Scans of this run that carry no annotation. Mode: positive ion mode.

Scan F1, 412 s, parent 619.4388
540.005[100.0]
619.441[98.6]
477.989[34.5]
558.017[28.4]
475.996[25.8]
393.967[19.7]
455.989[18.7]
331.950[15.9]
415.973[15.1]
351.963[14.1]

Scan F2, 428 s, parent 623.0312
540.004[100.0]
623.032[91.7]
477.987[42.2]
558.013[30.3]
393.963[28.4]
475.993[26.3]
455.988[22.0]
413.973[20.6]
541.010[18.0]
351.958[13.9]

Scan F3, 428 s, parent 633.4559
633.452[100.0]
301.137[25.4]
184.072[10.5]
302.143[6.8]
355.188[2.7]
277.189[2.6]
107.070[2.4]
414.288[2.3]
290.186[2.2]
353.283[2.2]

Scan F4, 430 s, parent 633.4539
633.454[100.0]
301.129[24.3]
184.071[17.9]
302.144[11.7]
355.231[8.0]
301.083[5.2]
357.230[4.7]
201.126[4.5]
353.215[4.4]
221.110[4.4]

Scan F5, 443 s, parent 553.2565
553.255[100.0]
419.185[15.7]
354.262[6.3]
242.113[6.2]
186.085[6.0]
314.160[5.8]
210.894[5.2]

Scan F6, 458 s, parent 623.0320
540.008[100.0]
623.031[85.5]
477.984[39.5]
558.015[36.2]
475.994[30.2]
393.972[29.8]
455.992[25.8]
331.954[22.4]
415.974[17.5]
413.970[14.4]

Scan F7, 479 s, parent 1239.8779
184.073[100.0]
1239.880[36.9]
790.538[10.4]
226.958[9.7]
1221.871[8.3]
1237.815[6.8]
185.076[6.7]
772.544[6.5]
1222.876[6.0]
1223.854[5.6]

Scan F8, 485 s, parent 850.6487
414.298[100.0]
184.072[83.2]
365.313[26.8]
415.301[22.7]
383.325[14.6]
432.305[12.8]
339.276[12.7]
415.264[12.0]
185.072[10.0]
366.312[8.8]

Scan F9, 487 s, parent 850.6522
184.072[100.0]
414.297[58.8]
415.308[12.3]
365.315[8.5]
416.303[7.8]
366.295[7.2]
158.085[6.1]
414.230[5.8]
737.477[5.8]
187.150[5.6]

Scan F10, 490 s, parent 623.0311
623.026[100.0]
540.006[97.4]
558.017[55.7]
477.986[50.0]
184.072[35.3]
393.961[25.0]
455.987[25.0]
475.996[21.1]
413.980[20.5]
289.948[15.4]

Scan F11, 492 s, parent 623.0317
540.005[100.0]
623.036[89.7]
477.993[37.7]
558.012[35.9]
455.990[31.7]
393.976[26.3]
475.992[23.4]
413.974[19.1]
351.956[18.7]
184.069[18.0]

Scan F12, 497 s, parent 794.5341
184.071[100.0]
611.467[35.2]
612.466[22.8]
613.479[21.6]
735.451[16.7]
737.471[11.9]
185.073[10.8]
736.460[10.2]
146.978[7.0]
738.474[6.3]

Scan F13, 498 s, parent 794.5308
184.073[100.0]
611.468[50.9]
735.458[18.6]
612.468[15.5]
185.074[13.8]
613.480[11.9]
737.468[11.1]
736.465[10.3]
146.982[7.4]
794.524[6.0]

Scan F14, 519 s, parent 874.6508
472.304[100.0]
473.305[20.7]
184.073[19.7]
226.945[16.6]
200.954[11.2]
270.967[11.0]
874.658[9.0]
441.265[7.5]
474.311[7.0]
216.928[6.8]

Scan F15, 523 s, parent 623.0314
540.008[100.0]
623.032[93.8]
558.025[44.7]
477.995[32.7]
226.954[31.5]
413.976[27.0]
475.977[21.5]
541.003[17.9]
393.969[17.3]
455.983[16.9]

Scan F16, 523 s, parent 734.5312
454.292[100.0]
734.531[76.1]
184.072[32.0]
226.952[29.5]
455.295[29.5]
200.951[18.4]
135.003[7.3]
456.301[6.6]
436.278[6.3]
454.163[5.9]

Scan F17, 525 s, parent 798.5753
184.071[100.0]
613.487[20.2]
737.476[10.9]
739.488[8.6]
612.449[8.1]
615.496[7.4]
226.945[7.1]
184.016[7.0]
135.005[6.8]
613.414[6.8]

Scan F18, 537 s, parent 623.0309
540.010[100.0]
623.035[91.5]
477.978[52.7]
226.950[42.1]
393.968[25.4]
558.024[24.4]
331.957[22.3]
247.932[15.7]
158.961[15.4]
539.928[14.5]

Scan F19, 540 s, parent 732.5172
476.281[100.0]
184.075[49.0]
732.518[43.9]
477.268[40.8]
454.290[33.5]
226.951[29.6]
200.954[20.0]
478.273[15.1]
270.973[12.6]
216.922[10.4]

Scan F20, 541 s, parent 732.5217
454.294[100.0]
476.267[49.0]
184.073[43.8]
200.951[43.8]
226.955[28.9]
158.963[25.3]
216.922[15.9]
732.516[14.8]
477.284[14.3]
135.002[11.6]

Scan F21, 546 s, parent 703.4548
226.950[100.0]
703.460[76.9]
158.963[28.8]
362.930[9.5]
184.075[9.1]
701.461[8.4]
200.958[8.4]
223.055[5.1]
218.915[5.0]
298.010[4.7]

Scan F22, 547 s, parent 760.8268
226.949[100.0]
216.921[41.6]
218.918[34.4]
200.954[26.0]
184.073[23.8]
158.954[14.5]
352.896[13.8]
420.888[12.8]
362.913[11.8]
476.276[11.6]

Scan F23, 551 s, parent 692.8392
226.950[100.0]
216.922[46.6]
691.137[39.6]
352.893[26.1]
218.921[25.8]
420.892[16.0]
158.960[15.9]
354.897[15.8]
270.977[13.4]
200.948[10.2]

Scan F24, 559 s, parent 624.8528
622.031[100.0]
226.952[28.6]
623.035[28.1]
216.921[22.6]
540.002[11.1]
158.962[10.7]
226.916[10.6]
558.021[10.2]
218.910[5.9]
200.946[5.7]

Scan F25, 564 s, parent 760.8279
226.950[100.0]
476.271[57.5]
216.922[46.5]
218.921[24.4]
158.960[19.3]
200.954[13.7]
477.280[13.0]
352.898[11.2]
362.919[8.5]
420.881[7.3]

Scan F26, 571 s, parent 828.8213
226.949[100.0]
216.916[23.8]
184.070[19.0]
420.876[15.0]
362.921[14.6]
352.903[14.2]
294.941[12.8]
218.916[9.8]
200.950[9.7]
158.956[8.0]

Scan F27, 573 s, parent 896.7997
226.950[100.0]
216.921[48.5]
352.892[41.0]
158.962[37.0]
420.897[32.7]
270.979[21.0]
218.902[13.1]
353.915[13.1]
362.912[13.0]
336.931[12.3]

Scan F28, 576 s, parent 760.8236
226.949[100.0]
216.924[74.9]
158.963[28.3]
758.258[22.4]
218.915[20.5]
245.083[18.1]
284.911[12.2]
352.894[11.9]
354.897[11.2]
535.160[10.8]

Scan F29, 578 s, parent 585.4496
585.449[100.0]
226.949[15.6]
244.980[11.4]
529.379[10.4]
216.916[6.7]
175.037[6.3]
162.050[5.9]
176.065[5.5]
190.915[5.3]
184.878[4.9]

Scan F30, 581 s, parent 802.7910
226.950[100.0]
184.070[66.7]
200.949[31.3]
216.920[19.4]
270.982[17.7]
336.921[10.5]
362.905[10.4]
218.925[9.3]
158.967[9.2]
394.873[8.6]

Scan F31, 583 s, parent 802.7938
226.950[100.0]
184.072[69.6]
200.949[18.4]
270.976[13.0]
336.921[12.9]
430.905[12.2]
218.922[11.3]
362.931[11.1]
135.003[9.9]
394.895[9.5]

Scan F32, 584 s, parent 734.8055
226.950[100.0]
200.949[28.3]
158.963[23.8]
270.973[16.9]
362.907[6.2]
216.929[6.0]
266.832[5.7]
243.943[5.6]
326.993[5.5]
394.881[5.5]

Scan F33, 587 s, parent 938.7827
226.950[100.0]
362.926[23.3]
158.959[20.0]
270.989[17.2]
200.952[15.9]
430.920[13.0]
336.931[12.4]
216.923[12.2]
472.891[12.2]
362.889[11.9]

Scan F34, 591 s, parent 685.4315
685.432[100.0]

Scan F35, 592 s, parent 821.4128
685.433[100.0]
686.434[37.7]
685.347[14.8]
226.949[12.8]
687.446[10.6]
184.073[8.3]
200.950[7.3]
216.921[7.1]
158.965[5.6]
686.331[5.2]

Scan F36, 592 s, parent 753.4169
685.431[100.0]
686.438[55.7]
216.923[20.9]
687.440[16.2]
226.951[14.8]
218.920[12.4]
686.301[6.3]
158.959[4.4]
688.477[4.2]
200.963[4.2]

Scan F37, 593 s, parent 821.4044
685.430[100.0]
686.434[47.8]
226.946[38.0]
216.920[17.1]
158.963[16.5]
687.446[15.2]
184.071[13.6]
687.402[11.7]
200.953[10.1]
270.982[9.7]

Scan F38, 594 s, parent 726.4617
685.433[100.0]
686.436[43.0]
687.438[10.6]

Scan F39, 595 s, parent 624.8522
622.034[100.0]
226.947[44.7]
623.034[31.2]
216.923[30.5]
158.966[17.2]
218.921[11.6]
540.024[10.9]
539.992[9.6]
558.007[9.2]
200.952[8.7]

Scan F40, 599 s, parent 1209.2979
226.953[100.0]
1207.304[26.6]
430.919[20.0]
362.912[15.8]
634.894[15.1]
158.958[14.3]
770.835[12.3]
498.902[12.1]
270.985[11.2]
666.840[10.0]

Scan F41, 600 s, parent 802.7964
226.950[100.0]
184.075[63.2]
158.964[40.8]
200.953[39.3]
270.980[22.2]
216.921[19.3]
362.916[15.2]
294.930[12.9]
326.890[11.9]
430.886[11.3]

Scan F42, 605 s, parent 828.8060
226.951[100.0]
216.920[42.0]
362.927[29.7]
352.892[21.9]
420.883[19.4]
158.963[16.2]
218.920[15.1]
422.879[12.5]
200.949[12.1]
294.936[10.2]

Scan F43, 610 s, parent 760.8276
226.952[100.0]
216.922[55.3]
352.896[21.6]
158.965[21.6]
200.953[15.0]
420.869[13.6]
218.922[12.1]
354.890[7.9]
294.942[6.5]
284.906[5.4]

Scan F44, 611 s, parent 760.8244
226.951[100.0]
216.925[64.4]
158.961[22.5]
200.951[20.2]
218.919[16.6]
352.896[13.5]
294.922[10.7]
284.901[9.2]
135.002[5.5]
362.916[5.5]

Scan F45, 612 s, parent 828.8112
226.951[100.0]
216.920[52.7]
158.962[26.3]
420.882[25.1]
301.140[23.9]
352.899[18.5]
218.920[17.9]
200.942[10.7]
362.931[10.0]
354.899[9.4]

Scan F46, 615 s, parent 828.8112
226.951[100.0]
216.918[37.4]
218.919[26.1]
158.965[24.6]
352.887[18.7]
420.882[17.9]
362.930[17.1]
294.940[15.8]
270.973[12.1]
354.890[11.1]

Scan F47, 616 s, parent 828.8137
226.949[100.0]
216.922[29.4]
352.897[24.6]
420.882[23.5]
158.961[19.0]
362.930[17.1]
218.914[16.5]
200.949[11.8]
354.889[9.1]
430.908[8.2]

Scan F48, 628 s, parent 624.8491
622.027[100.0]
226.950[54.4]
216.919[38.0]
158.962[21.2]
623.038[20.1]
540.019[15.7]
218.917[14.2]
168.001[9.3]
226.912[8.7]
148.935[6.4]

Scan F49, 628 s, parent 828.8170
226.950[100.0]
216.926[35.6]
352.894[32.0]
158.964[16.9]
420.890[13.7]
362.927[12.7]
218.916[12.5]
430.919[12.1]
362.901[10.1]
200.954[7.9]

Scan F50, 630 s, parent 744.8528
200.951[100.0]
226.947[49.0]
336.924[32.4]
135.003[27.7]
270.970[21.3]
158.966[20.7]
216.913[8.2]
312.038[7.6]
269.988[7.3]
273.019[7.0]

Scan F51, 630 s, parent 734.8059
226.950[100.0]
158.960[26.6]
200.949[22.0]
226.917[15.3]
270.970[11.5]
430.913[10.3]
216.921[8.5]
362.927[8.0]
691.520[8.0]
227.957[7.6]

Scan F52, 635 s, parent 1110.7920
226.951[100.0]
430.914[82.6]
362.921[56.1]
498.903[41.9]
566.893[31.8]
294.936[18.0]
702.832[17.0]
158.964[14.4]
770.858[12.4]
634.838[12.3]

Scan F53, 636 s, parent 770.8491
226.951[100.0]
158.963[19.3]
362.925[12.1]
294.936[7.7]
430.915[7.0]
227.954[7.0]
363.932[3.8]

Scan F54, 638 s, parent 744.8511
200.948[100.0]
270.970[68.4]
226.947[43.0]
135.005[42.2]
336.918[35.7]
158.964[23.6]
362.932[13.7]
430.921[11.9]
201.952[11.5]
268.913[10.4]

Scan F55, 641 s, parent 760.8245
226.951[100.0]
216.917[32.7]
158.966[17.6]
294.938[14.9]
352.900[14.0]
218.918[12.3]
200.948[10.7]
362.935[10.0]
354.879[8.4]
134.999[7.8]

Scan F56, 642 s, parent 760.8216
226.950[100.0]
216.920[33.8]
158.959[12.8]
352.894[12.4]
218.920[10.3]
270.984[9.7]
200.953[8.5]
362.928[6.8]
284.911[5.5]
226.907[5.3]

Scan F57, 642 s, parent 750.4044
709.376[100.0]
226.950[54.6]
710.374[45.6]
270.984[35.1]
711.377[33.7]
135.003[23.9]
158.964[20.7]
200.950[20.3]
216.926[16.6]
712.400[11.3]

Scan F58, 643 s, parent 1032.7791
226.949[100.0]
420.879[30.9]
352.898[21.8]
362.919[21.3]
270.979[17.2]
488.851[15.3]
430.900[15.2]
216.922[14.2]
158.965[13.6]
556.858[10.5]

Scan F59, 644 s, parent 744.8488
200.949[100.0]
270.975[50.2]
226.953[41.2]
336.926[38.2]
158.962[20.9]
135.003[15.7]
404.911[13.3]
294.944[8.2]
406.935[7.4]
269.956[6.4]

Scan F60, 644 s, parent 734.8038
226.951[100.0]
158.957[16.6]
134.994[12.1]
200.950[11.9]
362.923[10.6]
430.909[9.8]
294.932[6.9]
227.949[5.9]
270.976[5.4]
324.897[5.3]

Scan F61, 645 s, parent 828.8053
226.949[100.0]
216.917[37.2]
158.962[21.7]
362.925[21.1]
352.888[18.4]
270.980[17.1]
420.870[16.9]
200.954[12.6]
218.918[12.5]
430.917[12.5]

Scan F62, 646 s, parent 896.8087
226.951[100.0]
352.899[22.6]
420.889[21.9]
158.965[20.6]
216.915[17.5]
352.870[14.3]
430.910[14.2]
362.920[13.8]
488.874[13.1]
556.854[10.5]

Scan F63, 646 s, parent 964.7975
226.947[100.0]
216.925[24.3]
352.890[22.9]
158.966[20.1]
270.974[18.7]
362.933[16.1]
488.867[16.0]
420.878[14.3]
362.908[14.1]
422.882[13.7]

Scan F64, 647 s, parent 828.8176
226.950[100.0]
216.922[22.5]
218.922[21.3]
352.887[18.5]
270.978[13.0]
420.884[11.1]
158.962[10.2]
294.940[9.5]
284.901[8.4]
362.923[7.3]

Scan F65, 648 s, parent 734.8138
226.951[100.0]
158.964[29.1]
270.974[12.1]
294.940[12.1]
362.930[9.8]
200.948[8.4]
430.926[8.3]
227.946[7.0]
336.938[6.5]
256.961[5.8]

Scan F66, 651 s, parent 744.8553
200.948[100.0]
226.948[72.6]
270.975[58.5]
336.920[37.5]
135.002[27.2]
158.961[21.5]
362.919[13.2]
268.947[11.6]
271.979[9.6]
201.953[8.8]

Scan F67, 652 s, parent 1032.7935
226.951[100.0]
270.971[20.9]
352.897[17.4]
420.889[16.7]
430.915[15.3]
362.922[13.7]
218.916[12.0]
336.930[10.2]
158.963[9.9]
624.844[9.9]

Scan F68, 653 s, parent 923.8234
226.950[100.0]
362.931[26.1]
243.937[24.0]
430.922[21.9]
158.966[16.1]
270.982[12.0]
644.489[11.5]
311.008[9.5]
447.896[9.2]
294.933[9.1]

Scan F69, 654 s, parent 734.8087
226.952[100.0]
158.962[36.2]
270.976[12.5]
362.916[7.7]
392.887[7.0]
294.937[6.9]
135.000[6.7]
175.030[5.9]
256.971[5.9]
430.910[5.5]

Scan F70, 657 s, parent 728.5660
660.587[100.0]
661.594[38.8]
226.951[19.6]
685.428[17.5]
158.956[10.1]
662.593[10.0]
200.953[6.6]
256.949[6.4]
660.437[5.6]
216.916[5.0]

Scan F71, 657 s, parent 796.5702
660.587[100.0]
661.589[43.3]
226.946[39.3]
661.539[13.8]
662.590[13.1]
158.963[12.3]
661.483[8.2]
218.919[7.8]
135.003[6.5]
270.980[6.3]

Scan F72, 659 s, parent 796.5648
660.584[100.0]
226.951[75.0]
661.590[42.5]
660.505[19.8]
158.964[18.4]
662.585[12.3]
352.899[9.6]
270.977[8.8]
660.372[8.3]
200.952[7.8]

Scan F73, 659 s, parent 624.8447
622.033[100.0]
226.952[40.3]
216.919[21.3]
623.047[20.0]
539.991[19.1]
623.015[17.4]
158.963[16.2]
477.976[12.1]
421.230[11.9]
475.978[11.1]

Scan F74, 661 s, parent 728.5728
660.592[100.0]
661.591[55.8]
226.949[27.2]
685.444[19.4]
662.606[13.9]
158.958[11.9]
200.954[10.0]
686.470[8.7]
218.920[8.1]
662.570[7.9]

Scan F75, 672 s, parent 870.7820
226.952[100.0]
362.920[22.2]
158.956[17.8]
430.909[15.3]
294.934[14.0]
227.956[8.9]
200.955[7.4]
216.928[6.2]
298.015[5.5]
270.963[4.5]

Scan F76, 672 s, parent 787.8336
226.952[100.0]
158.962[37.2]
243.947[22.2]
176.070[18.7]
362.932[10.1]
270.978[9.3]
228.954[8.3]
175.033[7.6]
380.956[7.3]
447.083[6.6]

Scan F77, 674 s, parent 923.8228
226.951[100.0]
362.922[24.0]
270.978[13.4]
447.904[13.0]
158.965[12.9]
379.930[11.9]
134.998[11.6]
311.933[11.3]
294.934[10.8]
430.899[9.1]

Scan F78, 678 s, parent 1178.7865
430.911[100.0]
226.950[97.0]
362.925[52.8]
498.902[52.4]
566.894[40.8]
634.879[37.8]
702.867[25.5]
294.939[17.6]
770.851[17.0]
474.938[14.8]

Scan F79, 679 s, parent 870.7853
226.951[100.0]
362.927[22.1]
430.910[19.5]
158.965[12.7]
294.933[12.0]
270.974[8.4]
243.950[5.9]
634.862[5.8]
226.903[5.6]
498.913[4.8]

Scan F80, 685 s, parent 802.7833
226.951[100.0]
362.922[16.4]
158.962[12.6]
256.955[7.8]
184.073[7.0]
430.909[6.5]
324.890[5.0]
226.886[4.2]
392.877[4.0]
134.017[3.8]

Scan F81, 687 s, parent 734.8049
226.951[100.0]
158.961[28.7]
362.921[17.6]
135.005[9.4]
270.974[9.0]
294.926[8.0]
256.903[6.3]
430.924[6.1]
200.957[5.9]
430.889[5.4]

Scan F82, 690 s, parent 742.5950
674.605[100.0]
226.951[50.1]
675.595[45.2]
200.952[41.4]
270.974[30.0]
158.965[15.4]
135.003[15.1]
336.901[13.0]
404.921[11.7]
134.019[11.6]

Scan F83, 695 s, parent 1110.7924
226.948[100.0]
430.916[76.5]
362.928[57.7]
498.893[46.0]
634.879[30.3]
566.897[25.3]
702.879[18.1]
430.855[16.8]
770.844[15.9]
294.929[15.5]

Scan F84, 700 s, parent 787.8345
226.949[100.0]
243.940[20.3]
312.029[15.6]
158.960[13.2]
135.001[12.7]
294.938[12.4]
379.909[12.1]
176.069[10.1]
362.928[8.9]
311.047[8.8]

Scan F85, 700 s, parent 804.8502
226.952[100.0]
430.919[19.8]
362.919[17.7]
294.935[12.0]
158.964[11.4]
270.981[11.4]
498.905[8.4]
184.073[7.7]
227.956[5.9]
770.852[5.9]

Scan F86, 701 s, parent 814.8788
270.976[100.0]
226.952[46.7]
158.962[22.3]
200.951[20.7]
336.932[20.7]
269.989[16.0]
362.911[12.5]
134.998[11.5]
184.075[11.1]
226.913[10.7]

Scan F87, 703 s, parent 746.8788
270.973[100.0]
200.947[84.3]
226.949[40.5]
134.998[34.5]
336.918[28.9]
158.961[21.5]
406.935[14.7]
362.923[10.3]
200.920[10.2]
675.565[8.5]

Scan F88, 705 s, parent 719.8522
226.949[100.0]
158.961[25.2]
243.941[18.4]
244.976[10.3]
312.047[8.8]
294.932[6.7]
362.932[6.6]
311.011[6.4]
176.057[6.0]
132.985[5.8]

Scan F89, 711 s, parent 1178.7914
226.951[100.0]
430.914[79.8]
362.931[61.2]
498.906[49.6]
566.899[41.9]
634.874[35.2]
294.942[26.0]
702.854[22.7]
838.836[19.2]
770.863[18.8]

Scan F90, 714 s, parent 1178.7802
430.910[100.0]
226.949[81.7]
362.925[44.0]
498.900[37.0]
566.888[34.9]
702.865[20.9]
634.872[20.8]
770.836[16.5]
498.841[14.3]
294.927[11.4]

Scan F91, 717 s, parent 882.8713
226.949[100.0]
270.973[68.1]
158.965[25.8]
135.002[23.8]
200.948[20.1]
406.943[19.8]
430.918[18.5]
294.935[10.1]
474.889[9.3]
338.950[8.4]

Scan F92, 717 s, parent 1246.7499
226.951[100.0]
430.911[58.5]
362.928[42.5]
566.886[32.9]
498.902[30.2]
634.874[26.6]
158.963[19.1]
702.825[19.0]
770.837[16.1]
838.858[15.5]

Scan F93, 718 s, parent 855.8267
226.950[100.0]
158.965[31.4]
379.911[21.8]
270.973[19.7]
200.954[15.9]
362.924[15.6]
226.916[14.6]
312.030[14.6]
243.936[11.4]
430.923[8.6]

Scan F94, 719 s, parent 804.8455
226.948[100.0]
362.927[12.7]
158.962[10.7]
184.072[8.0]
430.918[7.1]
256.966[6.2]
227.953[6.1]
294.928[6.0]
447.923[4.5]
326.945[3.9]

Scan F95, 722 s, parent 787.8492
226.948[100.0]
158.962[43.6]
243.942[33.2]
294.929[15.9]
312.044[15.0]
200.956[13.8]
107.966[11.8]
362.919[11.5]
450.940[10.4]
310.140[9.5]

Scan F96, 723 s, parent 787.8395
226.948[100.0]
243.942[40.9]
158.964[21.5]
176.059[19.9]
362.931[18.6]
200.948[14.7]
430.919[12.6]
227.947[11.7]
312.031[11.1]
336.913[8.5]

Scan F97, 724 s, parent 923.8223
226.949[100.0]
447.910[26.0]
362.925[19.8]
379.917[15.6]
270.971[12.9]
430.897[10.7]
294.941[10.6]
243.944[9.7]
465.217[9.6]
515.904[8.2]

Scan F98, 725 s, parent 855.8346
226.951[100.0]
243.941[39.0]
362.925[23.5]
294.937[20.7]
158.964[20.0]
379.915[17.0]
135.000[11.4]
379.873[9.9]
227.948[8.7]
515.879[8.4]

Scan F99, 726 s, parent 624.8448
622.030[100.0]
226.950[61.1]
216.923[45.1]
540.008[31.2]
158.963[28.9]
200.950[25.8]
623.019[18.6]
218.919[15.1]
455.989[8.7]
477.980[8.7]

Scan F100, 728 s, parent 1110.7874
226.949[100.0]
362.923[41.4]
430.904[37.1]
566.896[29.1]
498.899[29.0]
158.961[23.5]
294.931[19.3]
362.868[11.8]
336.933[11.1]
634.867[9.6]

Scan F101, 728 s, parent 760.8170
226.949[100.0]
216.922[70.6]
200.948[62.1]
158.963[40.9]
218.907[16.5]
352.896[16.0]
420.878[12.8]
362.918[10.8]
354.907[10.7]
294.928[10.4]

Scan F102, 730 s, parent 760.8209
226.952[100.0]
200.946[59.2]
216.919[42.2]
158.964[21.9]
218.917[20.4]
184.071[19.8]
420.872[15.0]
336.927[11.1]
404.919[10.1]
352.866[8.2]

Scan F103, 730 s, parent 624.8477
622.025[100.0]
623.037[30.0]
226.950[21.6]
540.006[21.6]
158.962[20.4]
216.923[16.8]
218.920[14.8]
200.954[9.6]
477.985[8.9]
393.976[8.3]

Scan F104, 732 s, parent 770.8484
226.950[100.0]
362.925[16.7]
158.962[15.5]
430.910[9.2]
294.938[5.1]
227.955[3.1]

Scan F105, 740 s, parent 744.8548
200.949[100.0]
226.948[18.0]
336.918[16.3]
158.963[15.5]
404.929[9.8]
306.884[7.4]
325.851[6.7]
270.978[6.4]
216.916[6.4]
337.917[6.1]

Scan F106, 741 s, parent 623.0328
540.004[100.0]
623.032[78.3]
477.989[45.8]
558.018[27.7]
415.979[23.6]
475.986[23.3]
393.967[23.1]
455.989[22.3]
413.981[20.1]
331.948[12.8]

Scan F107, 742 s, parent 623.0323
623.030[100.0]
540.004[98.9]
477.983[48.2]
558.023[28.7]
455.986[25.4]
393.967[24.4]
415.971[23.1]
475.989[19.8]
541.016[18.0]
351.960[16.0]

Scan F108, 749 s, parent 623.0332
540.005[100.0]
623.034[95.1]
477.988[45.3]
558.013[35.8]
393.970[28.7]
475.991[27.2]
415.975[18.9]
455.985[18.9]
331.956[14.5]
413.973[13.1]

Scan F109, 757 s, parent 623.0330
540.008[100.0]
623.035[90.0]
477.990[41.8]
558.015[32.2]
475.995[25.1]
455.989[21.2]
393.969[20.0]
413.977[16.8]
331.953[13.5]
415.969[13.3]

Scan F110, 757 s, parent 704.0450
644.015[100.0]
645.005[17.9]
622.035[12.2]
534.244[8.3]
582.030[6.5]
608.179[6.1]
224.992[5.4]
517.774[5.1]

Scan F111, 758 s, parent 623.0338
540.007[100.0]
623.033[88.6]
477.989[42.4]
558.018[30.6]
393.968[26.8]
475.993[22.3]
455.986[21.8]
415.970[16.5]
413.974[16.3]
331.954[12.8]

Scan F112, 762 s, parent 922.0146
301.138[100.0]
922.011[83.0]
622.030[12.5]
644.003[12.4]
302.146[12.3]
301.081[4.0]
839.084[3.7]

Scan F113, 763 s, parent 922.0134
922.016[100.0]
301.136[69.9]
302.148[17.9]
622.030[6.4]
644.033[5.2]
299.134[4.2]
515.991[4.2]
301.038[3.6]
677.985[3.6]

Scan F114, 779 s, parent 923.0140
301.138[100.0]
923.011[60.9]
302.140[23.9]
790.019[13.3]
644.028[11.2]
568.020[10.0]
614.891[9.1]
477.957[8.9]
697.846[8.4]

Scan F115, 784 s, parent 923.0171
301.145[100.0]
923.009[79.4]
301.093[34.0]
302.136[33.3]
677.968[15.9]
134.996[12.4]
789.985[12.2]
554.925[10.9]
622.018[10.2]
521.821[9.9]

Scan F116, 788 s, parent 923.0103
301.140[100.0]
923.015[53.1]
302.138[17.9]
622.039[11.5]
789.987[11.3]
644.033[7.6]
319.130[7.5]
283.015[6.9]

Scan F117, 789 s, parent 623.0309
540.008[100.0]
623.032[85.8]
477.989[41.2]
558.015[35.7]
393.969[26.2]
475.993[24.8]
455.987[19.8]
413.974[15.4]
415.973[14.0]
331.952[14.0]

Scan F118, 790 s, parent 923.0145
301.143[100.0]
302.145[32.7]
789.954[17.2]
622.041[13.5]
643.996[10.3]

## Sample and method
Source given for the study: animalia
Instrument: maXis
Preparation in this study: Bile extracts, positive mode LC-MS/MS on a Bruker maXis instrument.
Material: bile
Method: positive mode LC-MS/MS, maXis
Study: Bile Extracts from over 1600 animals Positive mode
